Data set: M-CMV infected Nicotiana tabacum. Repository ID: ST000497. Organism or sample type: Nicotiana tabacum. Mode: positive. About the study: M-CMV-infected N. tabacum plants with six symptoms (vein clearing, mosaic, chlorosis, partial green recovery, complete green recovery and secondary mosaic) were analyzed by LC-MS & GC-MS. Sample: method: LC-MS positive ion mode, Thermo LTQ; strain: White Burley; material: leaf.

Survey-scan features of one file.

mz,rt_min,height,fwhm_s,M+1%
548.0,0.53,1.3e4,2,-
941.4,0.53,1.2e4,2,-
731.4,0.53,1.2e4,2,-
394.1,0.53,1.2e4,2,-
847.8,0.53,1.1e4,1,-
538.4,0.53,1.1e4,2,-
739.6,0.53,1.1e4,6,-
239.9,0.53,1.1e4,6,-
192.9,0.54,5.1e4,5,-
918.7,0.54,3.2e4,2,-
559.1,0.54,2.8e4,3,-
530.1,0.54,2.0e4,5,-
659.1,0.54,2.0e4,2,-
360.8,0.54,1.8e4,2,-
724.3,0.54,1.8e4,6,-
415.0,0.54,1.7e4,5,-
376.5,0.54,1.6e4,6,-
274.9,0.54,1.5e4,6,-
688.0,0.54,1.5e4,6,-
936.3,0.54,1.5e4,3,-
480.5,0.54,1.4e4,6,-
645.1,0.54,1.4e4,6,-
795.1,0.54,1.4e4,6,-
610.2,0.54,1.3e4,6,-
668.0,0.54,1.3e4,4,-
594.5,0.54,1.3e4,4,-
973.2,0.54,1.2e4,6,-
394.7,0.54,1.1e4,6,-
260.3,0.54,1.1e4,5,-
134.1,0.55,5.5e4,5,-
203.2,0.55,5.0e4,4,-
264.9,0.55,4.2e4,6,-
445.2,0.55,4.2e4,3,-
177.8,0.55,4.1e4,3,-
212.7,0.55,3.9e4,4,-
129.1,0.55,3.7e4,3,-
443.0,0.55,3.4e4,8,-
417.1,0.55,3.0e4,4,-
703.0,0.55,3.0e4,5,-
431.0,0.55,2.7e4,4,-
668.4,0.55,2.7e4,3,-
400.8,0.55,2.7e4,3,-
402.9,0.55,2.4e4,4,-
531.1,0.55,2.4e4,4,-
267.9,0.55,2.4e4,3,-
545.2,0.55,2.3e4,3,-
512.8,0.55,2.3e4,5,-
188.1,0.55,2.1e4,3,-
894.6,0.55,2.1e4,3,-
744.8,0.55,2.1e4,4,-
762.1,0.55,2.1e4,3,-
702.0,0.55,2.0e4,3,-
392.7,0.55,2.0e4,2,-
605.0,0.55,1.9e4,5,54
366.8,0.55,1.9e4,2,-
709.9,0.55,1.9e4,4,-
433.5,0.55,1.8e4,4,-
511.3,0.55,1.8e4,4,-
256.0,0.55,1.7e4,6,-
602.8,0.55,1.7e4,3,-
673.8,0.55,1.6e4,4,-
777.6,0.55,1.6e4,4,-
380.8,0.55,1.6e4,3,-
774.0,0.55,1.5e4,5,-
587.3,0.55,1.5e4,2,-
494.4,0.55,1.5e4,3,-
379.0,0.55,1.5e4,4,-
782.0,0.55,1.4e4,6,-
760.5,0.55,1.4e4,3,-
266.0,0.55,1.4e4,6,-
562.1,0.55,1.4e4,3,-
739.0,0.55,1.3e4,3,-
412.0,0.55,1.3e4,3,-
419.0,0.55,1.3e4,6,-
396.3,0.55,1.2e4,3,-
809.4,0.55,1.2e4,5,-
920.1,0.55,1.2e4,3,-
275.1,0.55,1.2e4,3,-
787.5,0.55,1.2e4,4,-
629.2,0.55,1.2e4,6,-
290.9,0.55,1.2e4,4,-
613.2,0.55,1.1e4,3,-
347.2,0.55,4.8e4,4,-
266.9,0.55,3.0e4,3,-
530.6,0.55,2.7e4,4,-
206.1,0.55,2.6e4,5,-
531.9,0.55,2.4e4,3,-
192.1,0.55,2.4e4,3,-
431.6,0.55,2.3e4,3,-
463.2,0.55,2.2e4,3,-
268.9,0.55,2.1e4,3,-
497.8,0.55,2.1e4,2,-
472.6,0.55,2.1e4,4,-
644.1,0.55,2.0e4,4,-
475.8,0.55,2.0e4,3,-
482.0,0.55,2.0e4,3,-
595.5,0.55,1.8e4,3,-
189.9,0.55,1.7e4,3,-
429.3,0.55,1.7e4,6,-
572.1,0.55,1.7e4,5,-
577.2,0.55,1.7e4,4,-
904.4,0.55,1.7e4,3,-
419.5,0.55,1.7e4,3,-
804.9,0.55,1.6e4,5,-
673.2,0.55,1.5e4,4,-
681.7,0.55,1.5e4,3,-
537.6,0.55,1.4e4,4,-
567.3,0.55,1.4e4,3,-
737.6,0.55,1.3e4,5,-
442.5,0.55,1.3e4,4,-
524.0,0.55,1.2e4,5,-
525.8,0.55,1.2e4,4,-
697.7,0.55,1.1e4,3,-
216.9,0.56,5.6e4,6,-
248.0,0.56,5.0e4,4,-
212.2,0.56,4.1e4,4,-
175.9,0.56,3.9e4,4,-
161.0,0.56,2.4e4,6,-
695.1,0.56,1.8e4,5,-
744.1,0.56,1.8e4,2,-
693.9,0.56,1.7e4,5,-
553.3,0.56,1.5e4,3,-
276.2,0.56,1.5e4,5,-
588.3,0.56,1.3e4,2,-
761.4,0.56,1.2e4,7,-
318.2,0.56,1.2e4,6,-
364.6,0.57,5.9e4,2,-
140.9,0.57,5.8e4,5,-
222.9,0.57,4.0e4,5,-
254.3,0.57,3.1e4,2,-
378.1,0.57,3.0e4,4,-
363.1,0.57,2.9e4,5,-
661.0,0.57,2.7e4,3,-
528.9,0.57,2.6e4,6,-
558.2,0.57,2.5e4,4,-
625.8,0.57,2.4e4,2,-
604.0,0.57,2.4e4,3,-
276.8,0.57,2.3e4,4,-
490.0,0.57,2.3e4,5,-
230.9,0.57,2.2e4,5,-
126.0,0.57,2.2e4,5,-
724.9,0.57,2.1e4,8,-
895.1,0.57,2.1e4,3,-
489.0,0.57,2.0e4,5,-
208.2,0.57,2.0e4,3,-
282.6,0.57,2.0e4,4,-
145.0,0.57,1.9e4,4,-
418.1,0.57,1.9e4,5,-
951.3,0.57,1.9e4,3,-
482.4,0.57,1.8e4,5,-
814.9,0.57,1.8e4,4,-
939.6,0.57,1.8e4,3,-
273.9,0.57,1.8e4,3,-
603.1,0.57,1.8e4,3,-
540.1,0.57,1.7e4,3,-
676.4,0.57,1.6e4,4,-
481.1,0.57,1.6e4,4,-
624.3,0.57,1.6e4,3,-
785.9,0.57,1.5e4,5,-
722.4,0.57,1.5e4,5,-
975.4,0.57,1.5e4,3,-
408.7,0.57,1.4e4,6,-
651.9,0.57,1.3e4,4,-
611.7,0.57,1.3e4,5,-
708.1,0.57,1.3e4,4,-
503.4,0.57,1.3e4,3,-
470.0,0.57,1.3e4,3,-
683.5,0.57,1.2e4,3,-
570.7,0.57,1.2e4,4,-
983.2,0.57,1.1e4,4,-
183.3,0.57,5.2e4,5,-
160.0,0.57,5.1e4,4,-
589.1,0.57,4.4e4,2,-
278.1,0.57,4.4e4,3,-
264.0,0.57,4.4e4,6,-
362.2,0.57,3.8e4,5,-
547.2,0.57,3.6e4,3,-
573.1,0.57,3.5e4,4,-
517.2,0.57,3.3e4,2,-
474.9,0.57,3.1e4,4,-
261.0,0.57,3.1e4,4,-
262.1,0.57,3.0e4,5,-
590.1,0.57,2.9e4,6,-
557.0,0.57,2.7e4,3,-
515.0,0.57,2.7e4,5,-
703.9,0.57,2.5e4,3,-
560.1,0.57,2.4e4,6,-
893.4,0.57,2.3e4,3,-
833.0,0.57,2.3e4,3,-
514.0,0.57,2.3e4,5,-
662.0,0.57,2.2e4,2,35
616.7,0.57,2.2e4,4,-
319.1,0.57,2.2e4,3,-
561.3,0.57,2.2e4,3,-
686.9,0.57,2.2e4,6,-
660.2,0.57,2.1e4,5,-
444.1,0.57,2.1e4,6,-
539.2,0.57,2.0e4,3,-
755.1,0.57,1.9e4,3,-
305.8,0.57,1.9e4,1,-
477.0,0.57,1.8e4,3,-
488.0,0.57,1.8e4,3,-
705.9,0.57,1.8e4,5,-
902.7,0.57,1.7e4,3,-
832.1,0.57,1.7e4,1,-
410.9,0.57,1.7e4,4,-
862.8,0.57,1.7e4,3,-
729.1,0.57,1.6e4,5,-
504.0,0.57,1.6e4,3,-
487.0,0.57,1.6e4,6,-
516.3,0.57,1.6e4,3,-
698.1,0.57,1.6e4,2,-
756.6,0.57,1.6e4,3,-
745.8,0.57,1.6e4,4,-
576.0,0.57,1.6e4,2,-
642.4,0.57,1.5e4,3,-
823.8,0.57,1.4e4,4,-
719.2,0.57,1.4e4,3,-
582.4,0.57,1.4e4,2,-
765.6,0.57,1.4e4,3,-
399.0,0.57,1.3e4,4,-
891.8,0.57,1.3e4,4,-
491.5,0.57,1.2e4,4,-
712.2,0.57,1.2e4,6,-
332.8,0.57,1.1e4,5,-
919.6,0.57,1.1e4,3,-
753.1,0.57,1.1e4,4,-
709.1,0.57,1.1e4,2,-
905.8,0.57,1.1e4,4,-
461.0,0.58,4.1e4,3,-
349.6,0.58,3.2e4,4,-
254.9,0.58,2.3e4,7,-
428.2,0.58,1.9e4,3,-
762.9,0.58,1.8e4,6,-
772.9,0.58,1.7e4,4,-
972.1,0.58,1.6e4,4,-
646.1,0.58,1.5e4,4,-
827.6,0.58,1.5e4,3,-
240.8,0.58,1.4e4,6,-
439.1,0.58,1.4e4,5,-
828.5,0.58,1.3e4,2,-
791.2,0.58,1.3e4,4,-
726.8,0.58,1.2e4,4,-
408.4,0.58,1.2e4,5,-
647.2,0.58,1.2e4,2,-
775.9,0.58,1.1e4,3,-
201.1,0.59,2.0e4,8,-
732.5,0.59,1.7e4,4,-
899.4,0.59,1.5e4,5,-
483.9,0.59,1.4e4,2,-
498.6,0.59,1.4e4,3,-
684.1,0.59,1.3e4,4,-
602.2,0.59,1.2e4,6,-
412.7,0.59,1.1e4,5,-
317.2,0.59,5.2e4,4,-
252.9,0.59,4.7e4,5,-
300.8,0.59,3.2e4,2,-
302.8,0.59,2.3e4,8,-
497.0,0.59,1.8e4,3,-
713.2,0.59,1.6e4,4,-
172.0,0.59,1.5e4,3,-
565.0,0.59,1.3e4,3,-
632.5,0.59,1.2e4,4,-
204.9,0.60,5.1e4,3,-
298.8,0.60,2.9e4,3,-
284.9,0.60,2.4e4,3,-
367.1,0.60,2.2e4,3,-
734.8,0.60,1.5e4,3,-
581.0,0.60,1.5e4,5,-
664.9,0.60,1.3e4,4,-
538.0,0.60,1.2e4,3,-
436.8,0.60,1.1e4,3,-
550.9,0.61,4.8e4,3,-
534.8,0.61,4.4e4,2,-
520.9,0.61,2.8e4,2,-
339.0,0.61,2.5e4,3,-
238.9,0.61,2.2e4,6,-
173.0,0.61,2.1e4,4,-
634.6,0.61,2.0e4,6,-
453.0,0.61,2.0e4,2,-
552.9,0.61,1.7e4,3,-
780.9,0.61,1.7e4,3,-
648.8,0.61,1.6e4,2,-
619.6,0.61,1.6e4,4,-
750.7,0.61,1.3e4,6,-
665.8,0.61,1.1e4,2,-
84.9,0.62,6.3e4,4,-
572.7,0.62,6.3e4,2,-
323.0,0.62,5.9e4,2,11
490.9,0.62,4.7e4,2,-
588.7,0.62,4.7e4,2,-
656.6,0.62,4.1e4,1,-
406.9,0.62,3.9e4,2,-
574.8,0.62,3.7e4,2,-
786.7,0.62,3.2e4,2,-
756.6,0.62,2.7e4,3,-
506.8,0.62,2.6e4,2,-
590.9,0.62,2.2e4,2,-
688.7,0.62,1.9e4,2,-
674.7,0.62,1.8e4,4,-
733.3,0.62,1.5e4,4,-
842.5,0.62,1.5e4,2,-
540.9,0.62,1.5e4,3,-
856.7,0.62,1.5e4,3,-
824.0,0.62,1.3e4,3,-
826.7,0.62,1.2e4,3,-
764.7,0.62,1.2e4,4,-
389.0,0.62,1.2e4,3,-
910.6,0.62,1.2e4,2,-
672.7,0.62,3.1e4,2,-
742.6,0.62,3.1e4,2,-
191.0,0.62,3.0e4,3,-
964.3,0.62,2.0e4,2,89
741.8,0.62,1.5e4,4,-
794.6,0.63,6.1e4,2,-
796.6,0.63,6.0e4,2,-
546.9,0.63,5.7e4,2,-
718.6,0.63,4.9e4,2,-
878.5,0.63,4.8e4,2,40
526.7,0.63,4.6e4,3,-
880.5,0.63,4.5e4,2,36
610.7,0.63,2.8e4,2,-
962.5,0.63,2.7e4,2,-
796.0,0.63,2.5e4,2,-
510.8,0.63,2.5e4,3,-
694.7,0.63,2.1e4,2,-
669.6,0.63,1.9e4,2,-
970.4,0.63,1.9e4,3,-
343.0,0.63,1.8e4,2,-
923.3,0.63,1.8e4,3,-
804.4,0.63,1.8e4,4,-
594.8,0.63,1.3e4,2,-
630.7,0.64,5.5e4,2,-
800.6,0.64,4.2e4,2,-
716.8,0.64,4.0e4,1,28
798.5,0.64,4.0e4,2,-
714.5,0.64,3.7e4,3,-
359.0,0.64,3.5e4,2,-
274.9,0.64,3.4e4,2,-
548.8,0.64,3.2e4,1,-
802.7,0.64,2.7e4,2,60
837.6,0.64,2.6e4,3,60
258.8,0.64,2.3e4,2,-
884.5,0.64,2.2e4,2,-
696.6,0.64,2.2e4,2,-
755.5,0.64,2.2e4,2,-
612.8,0.64,2.1e4,2,-
793.9,0.64,1.9e4,2,-
924.3,0.64,1.9e4,2,-
383.0,0.64,1.7e4,4,-
671.9,0.64,1.6e4,3,-
840.7,0.64,1.6e4,2,-
869.7,0.64,1.1e4,3,-
325.3,0.64,5.1e4,1,-
189.2,0.64,4.8e4,2,-
295.0,0.64,4.7e4,3,-
620.8,0.64,4.6e4,2,-
381.0,0.64,4.4e4,2,31
704.8,0.64,4.1e4,2,49
702.8,0.64,3.9e4,3,-
199.0,0.64,3.8e4,2,-
694.2,0.64,3.8e4,2,-
115.1,0.64,3.8e4,2,-
616.8,0.64,3.6e4,1,-
707.0,0.64,3.3e4,2,-
692.7,0.64,3.1e4,2,-
708.6,0.64,2.7e4,2,-
870.7,0.64,2.5e4,1,-
873.7,0.64,2.4e4,2,-
788.8,0.64,2.4e4,2,-
700.7,0.64,2.4e4,1,-
858.6,0.64,2.2e4,3,-
790.9,0.64,2.1e4,3,75
780.5,0.64,2.1e4,3,40
799.8,0.64,2.0e4,2,-
860.4,0.64,2.0e4,2,-
872.5,0.64,2.0e4,2,-
787.9,0.64,2.0e4,3,-
987.5,0.64,2.0e4,2,-
982.0,0.64,1.9e4,3,-
876.8,0.64,1.9e4,3,-
746.1,0.64,1.9e4,3,-
586.0,0.64,1.8e4,1,-
995.8,0.64,1.7e4,2,-
770.5,0.64,1.7e4,7,-
819.5,0.64,1.7e4,3,-
361.2,0.64,1.7e4,3,-
917.5,0.64,1.6e4,2,-
602.8,0.64,1.6e4,1,-
676.5,0.64,1.6e4,2,-
836.7,0.64,1.5e4,4,-
583.9,0.64,1.5e4,2,-
608.9,0.64,1.5e4,1,-
316.2,0.64,1.5e4,2,-
992.0,0.64,1.5e4,2,-
954.4,0.64,1.5e4,5,-
864.8,0.64,1.5e4,6,-
937.8,0.64,1.5e4,3,-
976.7,0.64,1.4e4,5,-
974.6,0.64,1.4e4,3,52
